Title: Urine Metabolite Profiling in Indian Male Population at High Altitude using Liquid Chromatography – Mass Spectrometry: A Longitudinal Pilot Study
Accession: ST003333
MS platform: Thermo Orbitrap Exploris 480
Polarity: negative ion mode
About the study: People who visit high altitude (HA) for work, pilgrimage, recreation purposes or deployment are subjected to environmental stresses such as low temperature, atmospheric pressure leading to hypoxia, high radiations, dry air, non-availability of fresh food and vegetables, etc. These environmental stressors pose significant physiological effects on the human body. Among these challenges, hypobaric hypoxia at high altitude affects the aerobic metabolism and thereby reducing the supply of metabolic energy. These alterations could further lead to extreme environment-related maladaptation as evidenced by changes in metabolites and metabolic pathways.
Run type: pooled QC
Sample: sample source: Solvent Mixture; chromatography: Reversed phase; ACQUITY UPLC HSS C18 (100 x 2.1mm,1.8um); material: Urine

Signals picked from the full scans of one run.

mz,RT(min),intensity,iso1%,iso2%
281.175,7.21,1.9e6,-,-
405.175,7.23,1.4e7,-,-
341.069,7.23,1.2e7,-,-
179.071,7.23,9.4e6,-,-
355.102,7.23,7.4e6,-,-
441.157,7.23,6.8e6,-,-
288.087,7.23,4.7e6,-,-
290.142,7.23,4.7e6,-,-
342.100,7.23,4.4e6,-,-
857.414,7.23,4.2e6,-,-
767.311,7.23,4.0e6,-,-
669.275,7.23,3.7e6,-,-
361.092,7.23,3.4e6,-,-
839.404,7.23,3.3e6,-,-
727.298,7.23,2.6e6,-,-
406.215,7.23,2.0e6,-,-
845.414,7.23,1.8e6,-,-
743.347,7.23,1.7e6,-,-
408.147,7.25,1.4e7,-,-
281.138,7.25,1.3e7,17,-
463.232,7.25,1.2e7,-,-
855.399,7.25,1.0e7,-,-
771.342,7.25,9.4e6,-,-
843.400,7.25,4.8e6,-,-
861.409,7.25,4.6e6,-,-
226.389,7.25,4.5e6,-,-
332.142,7.25,4.4e6,-,-
367.211,7.25,4.1e6,-,-
841.383,7.25,3.6e6,-,-
135.030,7.25,3.1e6,-,-
853.383,7.25,2.9e6,-,-
829.383,7.25,2.4e6,-,-
499.217,7.25,2.2e6,-,-
371.206,7.25,1.9e6,-,-
212.128,7.27,1.4e7,-,-
354.100,7.27,1.4e7,-,-
769.327,7.27,1.2e7,38,-
532.311,7.27,1.2e7,24,-
391.232,7.27,9.6e6,22,-
220.967,7.27,6.1e6,-,-
